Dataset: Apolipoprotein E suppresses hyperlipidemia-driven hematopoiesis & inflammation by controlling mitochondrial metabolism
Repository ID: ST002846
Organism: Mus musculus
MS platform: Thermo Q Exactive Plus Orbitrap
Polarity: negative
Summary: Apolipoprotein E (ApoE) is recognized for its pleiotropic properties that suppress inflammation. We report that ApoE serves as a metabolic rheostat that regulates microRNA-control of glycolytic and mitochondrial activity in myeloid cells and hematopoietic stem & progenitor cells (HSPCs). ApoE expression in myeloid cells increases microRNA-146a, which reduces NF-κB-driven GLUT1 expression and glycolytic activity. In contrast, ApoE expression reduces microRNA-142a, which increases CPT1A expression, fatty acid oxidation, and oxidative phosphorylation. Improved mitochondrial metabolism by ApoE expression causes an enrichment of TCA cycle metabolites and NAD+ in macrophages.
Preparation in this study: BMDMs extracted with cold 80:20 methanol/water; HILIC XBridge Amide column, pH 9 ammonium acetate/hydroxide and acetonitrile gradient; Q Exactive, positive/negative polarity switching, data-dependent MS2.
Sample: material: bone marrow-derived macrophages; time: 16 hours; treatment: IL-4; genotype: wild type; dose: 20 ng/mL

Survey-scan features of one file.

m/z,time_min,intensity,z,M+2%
235.841,3.47,1.4e5,-,-
251.133,3.47,1.4e5,-,-
242.013,3.47,1.2e5,-,-
319.229,3.47,1.1e5,-,-
161.046,3.47,1.0e5,-,-
319.156,3.47,9.0e4,-,-
254.140,3.47,8.7e4,-,-
168.067,3.47,7.8e4,-,-
159.870,3.47,6.8e4,-,-
249.150,3.50,8.5e5,-,-
132.868,3.50,8.1e5,-,-
249.033,3.50,7.3e5,-,-
158.989,3.50,7.2e5,-,-
224.804,3.50,5.7e5,-,-
360.715,3.50,5.4e5,-,-
371.060,3.50,5.4e5,-,-
362.715,3.50,5.0e5,-,-
226.802,3.50,3.5e5,-,-
158.010,3.50,3.2e5,-,-
305.189,3.50,2.8e5,-,-
167.837,3.50,2.1e5,-,-
295.228,3.50,1.9e5,-,-
156.005,3.50,1.5e5,-,-
147.947,3.50,1.4e5,-,-
171.832,3.50,1.4e5,-,-
286.912,3.50,1.3e5,-,-
116.026,3.50,1.2e5,-,-
143.021,3.50,1.1e5,-,-
277.202,3.50,9.9e4,-,-
141.023,3.50,8.6e4,-,-
291.218,3.50,8.0e4,-,-
149.945,3.50,7.8e4,-,-
127.040,3.50,7.6e4,-,-
223.171,3.53,3.9e5,-,-
283.132,3.53,3.3e5,-,-
215.838,3.53,2.6e5,-,-
281.144,3.53,2.6e5,-,-
131.035,3.53,2.1e5,-,-
158.046,3.53,2.0e5,-,-
196.011,3.53,1.6e5,-,-
313.737,3.53,1.6e5,-,-
309.192,3.53,1.5e5,-,-
191.085,3.53,1.3e5,-,-
281.213,3.53,9.1e4,-,-
325.239,3.53,8.8e4,-,-
209.049,3.53,6.1e4,-,-
285.244,3.56,9.0e5,1,-
253.124,3.56,6.8e5,-,-
223.799,3.56,5.6e5,-,-
267.121,3.56,4.8e5,-,-
221.801,3.56,4.2e5,-,-
571.167,3.56,3.3e5,-,-
225.796,3.56,3.3e5,-,-
235.102,3.56,3.0e5,-,-
391.180,3.56,2.9e5,-,-
214.833,3.56,2.9e5,-,-
212.835,3.56,2.9e5,-,-
287.106,3.56,2.8e5,-,-
283.096,3.56,2.6e5,-,-
427.157,3.56,2.5e5,-,-
281.106,3.56,2.4e5,-,-
343.141,3.56,2.1e5,-,-
193.091,3.56,2.0e5,-,-
241.072,3.56,1.8e5,-,-
332.209,3.56,1.2e5,-,-
453.133,3.56,1.2e5,-,-
216.831,3.56,1.2e5,-,-
193.054,3.56,9.8e4,-,-
293.212,3.56,8.4e4,-,-
313.130,3.56,7.5e4,-,-
219.139,3.59,3.4e5,-,-
116.935,3.59,3.3e5,-,-
323.154,3.59,2.4e5,-,-
477.178,3.59,1.4e5,-,-
351.185,3.59,1.3e5,-,-
118.041,3.59,1.0e5,-,-
305.117,3.59,9.1e4,-,-
335.223,3.59,9.1e4,-,-
119.040,3.59,8.6e4,-,-
347.209,3.59,8.5e4,-,-
102.056,3.59,7.5e4,-,-
263.133,3.61,5.7e5,1,-
209.155,3.61,4.6e5,-,-
224.166,3.61,3.6e5,-,-
852.621,3.61,2.3e5,-,-
311.186,3.61,2.2e5,-,-
237.150,3.61,2.0e5,-,-
353.232,3.61,1.9e5,-,-
417.157,3.61,1.5e5,-,-
369.206,3.61,1.5e5,-,-
207.012,3.61,1.4e5,-,-
295.086,3.61,1.1e5,-,-
141.012,3.61,8.3e4,-,-
114.936,3.64,6.5e5,-,-
866.599,3.64,4.4e5,1,-
307.205,3.64,3.8e5,-,-
315.161,3.64,3.8e5,1,-
269.116,3.64,3.6e5,-,-
283.119,3.64,3.5e5,-,-
826.602,3.64,2.8e5,-,-
